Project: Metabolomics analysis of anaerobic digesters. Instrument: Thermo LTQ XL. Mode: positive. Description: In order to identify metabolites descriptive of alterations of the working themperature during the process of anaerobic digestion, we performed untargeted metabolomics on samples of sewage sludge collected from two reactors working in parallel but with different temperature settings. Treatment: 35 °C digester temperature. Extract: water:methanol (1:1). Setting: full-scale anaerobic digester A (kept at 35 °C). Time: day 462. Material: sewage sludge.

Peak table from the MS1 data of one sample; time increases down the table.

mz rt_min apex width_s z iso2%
307.035 5.54 9.9e3 32 - -
274.255 5.56 2.0e4 7 - -
274.294 5.56 1.6e4 12 - -
274.252 5.56 1.5e4 14 - -
274.288 5.57 2.8e4 20 - -
124.087 5.57 1.2e4 15 - -
274.299 5.57 9.4e3 18 - -
274.406 5.59 1.5e4 34 - -
325.072 5.59 1.4e4 19 - -
205.118 5.59 1.1e4 21 - -
65.019 5.59 8.8e3 43 - -
59.060 5.60 4.1e5 12 - -
274.267 5.60 8.4e4 11 - -
274.281 5.60 8.1e4 20 1 -
144.982 5.62 1.9e5 56 - -
146.980 5.62 6.7e4 55 - -
251.070 5.62 1.5e4 14 - -
289.113 5.62 1.1e4 10 - -
104.992 5.63 2.0e4 4 - -
165.113 5.63 1.8e4 4 - -
386.238 5.63 1.7e4 34 - -
168.933 5.63 1.3e4 15 - -
274.301 5.63 1.0e4 12 - -
344.228 5.63 7.6e3 13 - -
268.097 5.65 1.9e4 7 - -
166.974 5.65 1.4e4 10 - -
275.272 5.66 1.7e4 8 - -
326.065 5.66 1.1e4 14 - -
113.071 5.66 9.7e3 12 - -
274.339 5.66 9.6e3 13 - -
256.257 5.66 8.0e3 5 - -
111.066 5.68 2.4e4 8 - -
274.285 5.69 2.3e4 15 - -
286.108 5.69 1.7e4 14 - -
179.972 5.69 1.3e4 15 - -
274.297 5.69 1.1e4 31 - -
233.914 5.69 9.8e3 11 - -
287.117 5.71 1.1e5 72 1 -
274.289 5.71 2.4e4 20 - -
404.248 5.71 1.3e4 32 - -
286.123 5.71 1.3e4 10 - -
453.209 5.71 1.2e4 19 - -
397.294 5.71 1.1e4 12 - -
590.425 5.71 1.0e4 32 - -
145.097 5.71 8.4e3 19 - -
82.052 5.71 7.8e3 16 - -
60.044 5.72 3.1e5 17 - -
69.044 5.72 2.3e5 18 - -
88.075 5.72 2.2e5 17 - -
81.987 5.72 5.7e4 41 - -
200.902 5.72 2.2e4 43 - -
96.921 5.72 1.5e4 13 - -
274.208 5.72 1.2e4 16 - -
181.028 5.74 1.8e4 22 - -
105.042 5.74 1.6e4 11 - -
325.073 5.74 1.5e4 20 - -
330.336 5.74 1.2e4 15 - -
198.922 5.74 1.1e4 33 - -
274.339 5.74 1.0e4 11 - -
182.948 5.75 2.0e4 8 - -
113.070 5.77 1.6e4 13 - -
112.047 5.77 1.2e4 22 - -
513.203 5.78 3.2e4 20 - -
140.001 5.78 2.0e4 23 - -
79.991 5.78 1.1e4 11 - -
200.023 5.78 9.8e3 19 - -
275.284 5.78 8.8e3 14 - -
324.069 5.80 1.5e5 53 - -
118.086 5.80 4.2e4 44 - -
389.062 5.80 8.4e3 48 - -
104.992 5.81 1.6e4 14 - -
294.154 5.81 1.1e4 13 - -
378.321 5.81 9.6e3 41 - -
315.084 5.81 9.2e3 14 - -
113.053 5.83 4.0e4 26 - -
288.117 5.83 1.1e4 17 - -
113.047 5.83 1.0e4 9 - -
260.258 5.83 7.9e3 19 - -
514.207 5.83 7.7e3 19 - -
83.060 5.86 2.7e4 23 - -
152.959 5.86 1.8e4 8 - -
235.913 5.86 9.0e3 28 - -
364.091 5.86 8.7e3 14 - -
339.141 5.87 8.1e4 18 1 -
74.096 5.87 5.0e4 131 - -
432.280 5.87 3.4e4 38 1 -
105.042 5.87 1.4e4 11 - -
274.290 5.87 1.1e4 6 - -
371.052 5.87 9.2e3 19 - -
184.928 5.87 9.0e3 37 - -
114.091 5.89 1.8e4 11 - -
88.075 5.90 1.5e5 15 - -
113.071 5.90 1.5e4 8 - -
228.093 5.90 8.8e3 19 - -
391.284 5.90 7.9e3 24 - -
266.053 5.92 7.9e4 24 - -
318.300 5.93 2.5e5 21 1 -
104.992 5.93 2.5e4 10 - -
590.425 5.93 8.0e3 27 - -
60.044 5.95 2.8e5 12 - -
101.071 5.95 9.6e4 30 - -
229.101 5.95 5.5e4 26 - -
111.066 5.95 3.7e4 33 - -
286.120 5.95 2.5e4 9 - -
124.086 5.95 2.2e4 65 - -
165.109 5.95 1.7e4 24 - -
553.210 5.95 1.6e4 22 - -
523.301 5.95 9.6e3 6 - -
398.002 5.95 9.0e3 7 - -
114.892 5.95 8.7e3 38 - -
286.107 5.95 7.6e3 10 - -
153.053 5.96 7.7e3 25 - -
96.922 5.98 1.6e4 34 - -
326.067 5.98 1.0e4 20 - -
247.246 5.99 9.3e3 15 - -
168.933 6.01 7.8e3 6 - -
112.048 6.02 2.1e4 6 - -
245.267 6.02 7.9e3 4 - -
246.242 6.04 4.2e4 19 - -
112.895 6.04 2.2e4 43 - -
469.204 6.04 9.3e3 22 - -
286.150 6.05 5.5e4 20 1 -
379.147 6.05 2.5e4 24 - -
153.059 6.05 1.9e4 30 - -
113.047 6.05 1.1e4 16 - -
300.965 6.05 7.9e3 24 - -
244.263 6.07 2.5e4 24 - -
495.193 6.07 2.1e4 17 1 -
114.091 6.07 1.5e4 12 - -
448.274 6.07 1.4e4 15 - -
362.326 6.07 1.1e4 25 - -
267.057 6.07 1.0e4 9 - -
522.595 6.07 1.0e4 11 - -
250.079 6.08 2.0e4 23 - -
126.066 6.08 8.3e3 11 - -
104.992 6.10 2.2e4 6 - -
112.895 6.11 2.2e4 14 - -
430.264 6.11 1.4e4 35 - -
457.194 6.11 1.1e4 14 - -
190.012 6.13 2.3e4 27 - -
290.085 6.13 1.5e4 30 - -
254.175 6.16 4.1e4 14 1 -
268.104 6.19 2.8e5 33 1 -
511.395 6.19 1.4e5 14 - -
498.400 6.19 1.7e4 12 - -
152.058 6.19 8.5e3 10 - -
397.294 6.19 7.9e3 22 - -
152.059 6.21 8.2e3 6 - -
453.326 6.22 1.1e4 12 - -
394.352 6.22 8.4e3 40 - -
453.357 6.24 1.3e4 10 - -
475.308 6.24 1.0e4 12 - -
306.059 6.25 9.1e4 27 - -
471.182 6.25 3.8e4 23 - -
104.992 6.25 3.0e4 5 - -
120.966 6.25 2.1e4 14 - -
372.348 6.25 1.3e4 11 - -
114.091 6.25 1.1e4 16 - -
113.071 6.27 9.1e3 31 - -
326.378 6.28 7.0e4 8 1 -
476.305 6.28 6.0e4 15 1 -
165.109 6.28 2.6e4 21 - -
111.066 6.28 2.4e4 15 - -
497.234 6.28 1.7e4 22 - -
459.351 6.28 1.5e4 24 - -
381.152 6.28 1.4e4 27 - -
186.221 6.28 8.3e3 12 - -
123.091 6.30 8.6e4 20 - -
512.399 6.30 3.0e4 17 - -
360.222 6.30 2.5e4 18 - -
170.128 6.31 1.1e4 19 - -
274.237 6.31 9.5e3 43 - -
113.054 6.31 8.8e3 9 - -
326.157 6.33 1.1e4 15 - -
60.044 6.34 3.0e5 6 - -
101.071 6.34 2.2e5 9 - -
342.212 6.34 3.3e4 32 - -
286.310 6.34 3.1e4 10 - -
81.987 6.34 1.3e4 23 - -
325.072 6.34 9.5e3 18 - -
388.253 6.34 8.6e3 23 - -
64.015 6.36 1.1e5 8 - -
74.096 6.36 6.5e4 36 - -
118.086 6.36 5.1e4 17 - -
192.141 6.36 8.8e3 24 - -
302.269 6.37 1.8e4 10 - -
356.388 6.37 1.1e4 9 - -
487.177 6.39 1.2e4 15 - -
302.145 6.39 7.8e3 12 - -
244.092 6.40 1.4e5 23 1 -
406.202 6.40 1.2e5 32 1 -
123.091 6.40 1.0e5 5 - -
282.048 6.40 2.4e4 22 - -
176.139 6.40 2.0e4 14 - -
270.315 6.40 1.5e4 6 - -
474.290 6.40 1.2e4 28 - -
290.274 6.40 1.1e4 8 - -
266.074 6.40 9.2e3 22 - -
302.305 6.42 7.1e4 14 1 -
165.109 6.42 4.5e4 7 - -
